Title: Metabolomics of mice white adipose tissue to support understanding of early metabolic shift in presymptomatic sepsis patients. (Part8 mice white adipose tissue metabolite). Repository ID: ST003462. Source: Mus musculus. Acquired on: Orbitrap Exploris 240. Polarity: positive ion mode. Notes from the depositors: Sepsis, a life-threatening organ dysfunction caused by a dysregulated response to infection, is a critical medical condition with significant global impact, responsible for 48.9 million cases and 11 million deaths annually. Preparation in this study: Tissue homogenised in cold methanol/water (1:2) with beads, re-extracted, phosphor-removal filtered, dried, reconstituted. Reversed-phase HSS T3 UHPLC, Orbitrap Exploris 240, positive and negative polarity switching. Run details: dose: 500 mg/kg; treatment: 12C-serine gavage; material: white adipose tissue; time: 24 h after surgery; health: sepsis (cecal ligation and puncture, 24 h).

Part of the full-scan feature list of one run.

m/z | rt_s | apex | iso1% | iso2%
624.237 | 566 | 7.1e4 | - | -
719.445 | 566 | 2.4e5 | 94 | -
364.227 | 566 | 2.0e5 | - | -
267.268 | 566 | 1.4e5 | - | -
290.926 | 566 | 8.6e4 | - | -
697.432 | 567 | 4.6e5 | 82 | -
344.226 | 567 | 3.2e5 | - | -
393.310 | 567 | 2.7e5 | - | -
268.264 | 567 | 1.4e5 | - | -
349.181 | 567 | 1.3e5 | - | -
326.147 | 567 | 8.7e4 | - | -
86.060 | 567 | 8.4e4 | - | -
225.184 | 567 | 8.3e4 | - | -
115.039 | 568 | 1.3e5 | - | -
129.055 | 568 | 8.8e4 | - | -
214.217 | 568 | 1.3e5 | - | -
275.258 | 568 | 1.1e5 | - | -
139.112 | 568 | 7.4e4 | - | -
615.456 | 569 | 2.9e5 | - | -
409.329 | 570 | 1.0e5 | - | -
125.032 | 570 | 7.6e4 | - | -
704.516 | 570 | 1.4e5 | - | -
150.027 | 570 | 1.0e5 | - | -
261.242 | 570 | 9.1e4 | - | -
601.440 | 571 | 1.8e5 | 59 | -
253.180 | 571 | 9.2e4 | - | -
518.813 | 571 | 7.4e4 | - | -
660.489 | 572 | 1.7e5 | - | -
355.285 | 572 | 1.4e5 | - | -
357.300 | 572 | 1.0e5 | - | -
415.211 | 572 | 7.6e4 | - | -
520.333 | 572 | 7.3e4 | - | -
616.462 | 572 | 2.8e5 | - | -
572.436 | 572 | 2.5e5 | - | -
361.222 | 572 | 2.4e5 | - | -
395.277 | 572 | 1.5e5 | - | -
273.097 | 572 | 1.1e5 | - | -
113.096 | 572 | 9.0e4 | - | -
143.070 | 572 | 8.7e4 | - | -
199.133 | 572 | 8.4e4 | - | -
441.298 | 572 | 8.4e4 | - | -
528.411 | 573 | 3.8e5 | - | -
269.209 | 573 | 3.2e5 | - | -
280.225 | 573 | 2.7e5 | - | -
264.253 | 573 | 2.5e5 | - | -
434.276 | 573 | 1.6e5 | - | -
535.335 | 573 | 1.1e5 | - | -
85.101 | 573 | 9.6e4 | - | -
441.188 | 573 | 9.3e4 | - | -
297.279 | 573 | 7.6e4 | - | -
512.795 | 573 | 7.2e4 | - | -
484.384 | 574 | 5.1e5 | 27 | -
408.253 | 574 | 1.6e5 | - | -
665.461 | 574 | 9.3e4 | - | -
244.191 | 574 | 9.3e4 | - | -
287.149 | 574 | 8.5e4 | - | -
277.180 | 574 | 8.4e4 | - | -
163.112 | 574 | 8.3e4 | - | -
490.801 | 574 | 8.2e4 | - | -
249.206 | 574 | 8.1e4 | - | -
434.852 | 574 | 7.9e4 | - | -
327.078 | 574 | 7.3e4 | - | -
440.358 | 574 | 5.7e5 | 28 | -
87.077 | 574 | 2.6e5 | - | -
579.928 | 574 | 1.4e5 | - | -
115.039 | 574 | 1.3e5 | - | -
313.236 | 574 | 1.0e5 | - | -
127.112 | 574 | 8.2e4 | - | -
308.279 | 575 | 5.9e5 | - | -
335.279 | 575 | 5.9e5 | - | -
600.468 | 575 | 5.3e5 | 34 | -
379.306 | 575 | 1.3e5 | - | -
225.185 | 575 | 8.3e4 | - | -
143.107 | 575 | 7.0e4 | - | -
284.331 | 576 | 6.0e5 | 18 | -
469.295 | 576 | 9.8e4 | - | -
495.224 | 576 | 9.1e4 | - | -
354.270 | 576 | 7.8e4 | - | -
89.085 | 576 | 7.4e4 | - | -
330.337 | 576 | 6.1e5 | 18 | -
936.568 | 576 | 4.9e5 | 53 | 18
115.038 | 576 | 1.4e5 | - | -
183.174 | 576 | 8.6e4 | - | -
174.962 | 576 | 8.1e4 | - | -
99.080 | 576 | 7.8e4 | - | -
724.451 | 577 | 3.8e5 | - | -
644.494 | 577 | 2.1e5 | - | -
341.172 | 577 | 1.9e5 | - | -
298.274 | 577 | 1.7e5 | - | -
579.427 | 577 | 1.5e5 | - | -
320.243 | 577 | 1.5e5 | - | -
105.070 | 577 | 1.0e5 | - | -
163.075 | 577 | 8.4e4 | - | -
350.947 | 577 | 8.2e4 | - | -
290.926 | 577 | 7.7e4 | - | -
446.775 | 578 | 1.3e5 | - | -
187.133 | 578 | 7.1e4 | - | -
433.274 | 578 | 4.3e5 | 60 | -
241.216 | 578 | 2.1e5 | - | -
768.477 | 578 | 2.1e5 | - | -
298.347 | 578 | 1.4e5 | - | -
467.875 | 578 | 7.9e4 | - | -
109.065 | 578 | 7.7e4 | - | -
443.241 | 579 | 1.2e5 | - | -
380.301 | 579 | 1.1e5 | - | -
387.274 | 580 | 2.2e5 | - | -
395.277 | 580 | 1.8e5 | - | -
366.777 | 580 | 1.4e5 | - | -
189.112 | 580 | 9.7e4 | - | -
253.180 | 580 | 7.5e4 | - | -
375.290 | 580 | 4.7e5 | 38 | -
637.469 | 580 | 9.0e4 | - | -
528.768 | 580 | 8.6e4 | - | -
675.419 | 580 | 8.3e4 | - | -
446.801 | 580 | 6.6e4 | - | -
496.306 | 581 | 2.4e5 | 38 | -
139.112 | 581 | 2.1e5 | - | -
199.133 | 581 | 2.0e5 | - | -
325.178 | 581 | 1.9e5 | - | -
301.216 | 581 | 1.5e5 | - | -
121.101 | 581 | 1.3e5 | - | -
332.279 | 581 | 1.3e5 | - | -
557.348 | 581 | 1.1e5 | - | -
213.160 | 581 | 9.7e4 | - | -
518.813 | 581 | 8.9e4 | - | -
295.226 | 581 | 7.7e4 | - | -
326.147 | 581 | 7.6e4 | - | -
313.310 | 581 | 7.1e4 | - | -
397.304 | 582 | 4.9e5 | 46 | -
593.442 | 582 | 2.8e5 | 60 | -
452.280 | 582 | 2.0e5 | - | -
419.818 | 582 | 1.1e5 | - | -
327.078 | 582 | 9.4e4 | - | -
318.264 | 582 | 4.6e5 | 18 | -
472.781 | 582 | 7.5e4 | - | -
384.838 | 582 | 6.3e4 | - | -
557.413 | 583 | 1.5e5 | - | -
237.221 | 583 | 9.4e4 | - | -
331.889 | 583 | 9.1e4 | - | -
619.527 | 583 | 6.7e4 | - | -
441.330 | 584 | 1.8e5 | - | -
463.342 | 584 | 1.2e5 | - | -
415.211 | 584 | 8.3e4 | - | -
267.231 | 584 | 8.2e4 | - | -
67.054 | 584 | 8.2e4 | - | -
172.170 | 584 | 7.5e4 | - | -
584.358 | 584 | 4.9e5 | 44 | -
372.347 | 584 | 4.2e5 | - | -
177.112 | 584 | 2.1e5 | - | -
394.329 | 584 | 1.9e5 | - | -
481.817 | 584 | 7.4e4 | - | -
86.060 | 584 | 6.8e4 | - | -
163.075 | 584 | 6.7e4 | - | -
540.332 | 585 | 3.6e5 | 38 | -
449.318 | 585 | 3.5e5 | 33 | -
391.315 | 585 | 1.4e5 | - | -
557.915 | 585 | 1.1e5 | - | -
70.073 | 585 | 1.1e5 | - | -
249.206 | 585 | 9.2e4 | - | -
197.154 | 585 | 8.7e4 | - | -
193.970 | 585 | 8.0e4 | - | -
127.075 | 585 | 7.9e4 | - | -
183.138 | 585 | 7.5e4 | - | -
197.117 | 585 | 7.2e4 | - | -
532.711 | 585 | 5.9e4 | - | -
513.322 | 586 | 1.0e5 | - | -
343.296 | 586 | 2.2e5 | - | -
143.070 | 586 | 7.2e4 | - | -
207.159 | 586 | 6.7e4 | - | -
268.227 | 586 | 5.7e4 | - | -
267.194 | 587 | 1.8e5 | - | -
535.902 | 587 | 1.1e5 | - | -
535.335 | 587 | 8.6e4 | - | -
406.120 | 588 | 2.6e5 | - | -
467.875 | 588 | 8.3e4 | - | -
246.862 | 588 | 7.6e4 | - | -
253.180 | 588 | 6.5e4 | - | -
313.310 | 588 | 6.0e4 | - | -
115.039 | 589 | 1.5e5 | - | -
244.227 | 589 | 1.1e5 | - | -
255.158 | 589 | 7.7e4 | - | -
397.292 | 589 | 7.3e4 | - | -
88.022 | 589 | 6.7e4 | - | -
227.201 | 589 | 3.2e5 | - | -
209.190 | 589 | 2.0e5 | - | -
233.190 | 589 | 9.2e4 | - | -
313.178 | 589 | 7.2e4 | - | -
361.222 | 589 | 6.2e4 | - | -
136.990 | 589 | 5.8e4 | - | -
571.429 | 590 | 2.7e5 | 54 | -
257.247 | 590 | 7.6e4 | - | -
316.285 | 590 | 7.0e4 | - | -
649.303 | 590 | 6.8e4 | - | -
299.222 | 591 | 1.4e5 | - | -
535.400 | 591 | 1.3e5 | - | -
427.378 | 591 | 7.2e4 | - | -
503.799 | 591 | 6.6e4 | - | -
163.112 | 591 | 6.4e4 | - | -
153.127 | 591 | 6.0e4 | - | -
434.852 | 591 | 5.8e4 | - | -
240.232 | 591 | 1.2e5 | - | -
339.214 | 591 | 1.1e5 | - | -
315.134 | 591 | 7.3e4 | - | -
284.267 | 591 | 6.7e4 | - | -
446.802 | 591 | 6.7e4 | - | -
300.290 | 591 | 6.2e4 | - | -
289.274 | 591 | 5.8e4 | - | -
214.217 | 592 | 2.4e5 | - | -
383.141 | 592 | 2.1e5 | - | -
517.778 | 592 | 9.1e4 | - | -
637.468 | 592 | 6.9e4 | - | -
481.891 | 592 | 6.7e4 | - | -
237.148 | 592 | 5.5e4 | - | -
301.238 | 593 | 1.5e5 | - | -
323.220 | 593 | 7.3e4 | - | -
152.969 | 593 | 6.1e4 | - | -
619.527 | 593 | 6.9e4 | - | -
215.126 | 593 | 6.7e4 | - | -
187.096 | 593 | 6.1e4 | - | -
195.101 | 593 | 5.8e4 | - | -
804.489 | 594 | 8.4e4 | - | -
174.962 | 594 | 8.0e4 | - | -
454.767 | 594 | 6.7e4 | - | -
311.219 | 595 | 1.2e5 | - | -
548.452 | 595 | 7.8e4 | - | -
103.075 | 595 | 7.5e4 | - | -
213.160 | 595 | 7.4e4 | - | -
256.300 | 595 | 7.0e4 | - | -
158.118 | 595 | 5.4e4 | - | -
289.237 | 595 | 1.6e5 | - | -
230.183 | 595 | 7.8e4 | - | -
495.224 | 595 | 7.7e4 | - | -
106.086 | 595 | 7.6e4 | - | -
187.133 | 595 | 7.3e4 | - | -
511.327 | 595 | 7.1e4 | - | -
308.280 | 595 | 6.6e4 | - | -
337.272 | 596 | 7.8e4 | - | -
293.209 | 596 | 7.7e4 | - | -
591.496 | 596 | 5.8e4 | - | -
412.379 | 597 | 1.9e5 | - | -
127.112 | 597 | 1.3e5 | - | -
513.387 | 597 | 1.2e5 | - | -
333.264 | 597 | 1.1e5 | - | -
614.447 | 597 | 1.1e5 | - | -
350.290 | 597 | 8.1e4 | - | -
394.352 | 597 | 6.3e4 | - | -
239.200 | 597 | 6.2e4 | - | -
133.959 | 597 | 5.8e4 | - | -
532.711 | 597 | 5.8e4 | - | -
229.143 | 597 | 5.4e4 | - | -
285.242 | 597 | 3.3e5 | - | -
329.211 | 597 | 2.0e5 | - | -
276.290 | 597 | 1.8e5 | - | -
243.195 | 597 | 1.7e5 | - | -
356.352 | 597 | 1.4e5 | - | -
135.117 | 597 | 9.1e4 | - | -
315.134 | 597 | 5.9e4 | - | -
570.421 | 598 | 1.2e5 | - | -
185.154 | 598 | 5.7e4 | - | -
114.055 | 598 | 5.3e4 | - | -
579.361 | 599 | 8.9e4 | - | -
207.159 | 599 | 6.6e4 | - | -
331.889 | 599 | 5.5e4 | - | -
480.157 | 599 | 3.9e5 | 38 | 30
371.101 | 599 | 3.9e5 | 33 | 20
445.120 | 599 | 3.2e5 | 46 | 30
297.082 | 599 | 3.1e5 | - | -
223.064 | 599 | 2.6e5 | - | -
167.055 | 599 | 1.7e5 | - | -
526.395 | 599 | 1.4e5 | - | -
482.369 | 599 | 1.1e5 | - | -
556.442 | 599 | 6.2e4 | - | -
350.947 | 600 | 9.1e4 | - | -
355.286 | 600 | 6.7e4 | - | -
193.159 | 600 | 6.0e4 | - | -
526.431 | 601 | 7.2e4 | - | -
326.147 | 601 | 6.9e4 | - | -
153.127 | 601 | 6.6e4 | - | -
267.158 | 601 | 5.6e4 | - | -
544.341 | 601 | 1.7e5 | - | -
528.768 | 601 | 8.5e4 | - | -
237.185 | 601 | 8.4e4 | - | -
183.174 | 601 | 8.3e4 | - | -
347.125 | 601 | 6.5e4 | - | -
672.410 | 601 | 5.6e4 | - | -
152.969 | 601 | 5.2e4 | - | -
348.274 | 602 | 9.8e4 | - | -
548.452 | 602 | 8.7e4 | - | -
89.964 | 602 | 7.8e4 | - | -
281.912 | 602 | 6.8e4 | - | -
653.406 | 602 | 6.7e4 | - | -
440.268 | 602 | 6.2e4 | - | -
88.022 | 602 | 5.8e4 | - | -
148.097 | 602 | 5.6e4 | - | -
367.251 | 603 | 1.7e5 | - | -
358.241 | 603 | 1.4e5 | - | -
400.342 | 603 | 1.1e5 | - | -
491.374 | 603 | 8.1e4 | - | -
172.170 | 603 | 6.3e4 | - | -
73.969 | 603 | 5.5e4 | - | -
246.243 | 603 | 5.2e4 | - | -
353.230 | 603 | 3.3e5 | - | -
294.240 | 603 | 3.1e5 | - | -
615.455 | 603 | 8.5e4 | - | -
848.516 | 603 | 6.8e4 | - | -
284.267 | 603 | 6.4e4 | - | -
206.988 | 603 | 5.6e4 | - | -
309.241 | 604 | 1.1e5 | - | -
144.102 | 604 | 5.2e4 | - | -
233.175 | 605 | 6.0e4 | - | -
87.083 | 605 | 4.3e5 | - | -
549.416 | 605 | 1.8e5 | - | -
221.190 | 605 | 7.2e4 | - | -
350.327 | 606 | 6.6e4 | - | -
369.384 | 606 | 5.5e4 | - | -
225.185 | 607 | 6.8e4 | - | -
319.284 | 607 | 6.5e4 | - | -
499.816 | 607 | 5.6e4 | - | -
517.778 | 607 | 7.7e4 | - | -
469.361 | 607 | 7.4e4 | - | -
157.086 | 607 | 5.6e4 | - | -
360.362 | 608 | 1.7e5 | - | -
193.122 | 608 | 1.0e5 | - | -
535.335 | 608 | 9.8e4 | - | -
253.143 | 608 | 7.4e4 | - | -
469.295 | 608 | 6.7e4 | - | -
615.455 | 609 | 8.3e4 | - | -
239.200 | 609 | 7.9e4 | - | -
187.133 | 609 | 7.7e4 | - | -
336.311 | 609 | 6.9e4 | - | -
467.301 | 609 | 6.4e4 | - | -
200.165 | 609 | 6.3e4 | - | -
250.214 | 609 | 1.5e5 | - | -
549.918 | 609 | 1.4e5 | - | -
269.211 | 609 | 9.1e4 | - | -
361.222 | 609 | 7.0e4 | - | -
343.296 | 609 | 6.5e4 | - | -
187.096 | 609 | 6.5e4 | - | -
285.206 | 609 | 6.4e4 | - | -
155.047 | 609 | 6.4e4 | - | -
127.075 | 609 | 6.2e4 | - | -
313.178 | 609 | 6.2e4 | - | -
300.262 | 610 | 1.5e5 | - | -
314.277 | 610 | 9.4e4 | - | -
380.337 | 610 | 8.0e4 | - | -
163.075 | 610 | 7.4e4 | - | -
199.126 | 610 | 6.3e4 | - | -
229.143 | 610 | 6.9e4 | - | -
337.932 | 610 | 6.4e4 | - | -
321.240 | 611 | 1.2e5 | - | -
85.101 | 611 | 6.8e4 | - | -
289.274 | 611 | 6.1e4 | - | -
313.274 | 612 | 4.8e5 | - | -
760.585 | 612 | 9.7e4 | - | -
609.881 | 612 | 7.9e4 | - | -
207.174 | 612 | 6.7e4 | - | -
384.838 | 612 | 6.6e4 | - | -
87.082 | 613 | 4.6e5 | - | -
434.853 | 613 | 7.1e4 | - | -
174.962 | 613 | 6.6e4 | - | -
700.262 | 613 | 5.9e4 | - | -
70.073 | 613 | 5.9e4 | - | -
586.453 | 613 | 7.9e4 | - | -
387.322 | 614 | 1.2e5 | - | -
86.060 | 614 | 8.4e4 | - | -
237.185 | 614 | 7.5e4 | - | -
199.133 | 614 | 6.9e4 | - | -
154.123 | 614 | 6.7e4 | - | -
557.348 | 614 | 8.7e4 | - | -
172.170 | 614 | 6.3e4 | - | -
150.112 | 614 | 6.2e4 | - | -
719.703 | 614 | 5.3e4 | - | -
261.242 | 615 | 5.7e5 | 19 | -
498.400 | 615 | 1.1e5 | - | -
283.225 | 615 | 6.9e4 | - | -
320.316 | 616 | 2.3e5 | - | -
303.289 | 616 | 1.8e5 | - | -
454.374 | 616 | 1.2e5 | - | -
383.246 | 616 | 8.4e4 | - | -
278.269 | 616 | 7.7e4 | - | -
337.272 | 616 | 6.9e4 | - | -
593.442 | 616 | 6.7e4 | - | -
518.813 | 616 | 6.6e4 | - | -
527.403 | 617 | 1.7e5 | 64 | -
131.070 | 617 | 8.0e4 | - | -
678.479 | 617 | 7.7e4 | - | -
287.149 | 617 | 7.5e4 | - | -
469.295 | 617 | 7.4e4 | - | -
168.102 | 617 | 6.4e4 | - | -
67.054 | 617 | 6.4e4 | - | -
103.050 | 617 | 6.1e4 | - | -
287.269 | 617 | 6.1e4 | - | -
385.154 | 617 | 4.0e5 | 23 | -
311.295 | 617 | 1.4e5 | - | -
394.214 | 617 | 1.4e5 | - | -
305.269 | 617 | 1.3e5 | - | -
410.348 | 617 | 1.2e5 | - | -
359.243 | 617 | 1.0e5 | - | -
281.210 | 617 | 9.0e4 | - | -
199.126 | 617 | 8.6e4 | - | -
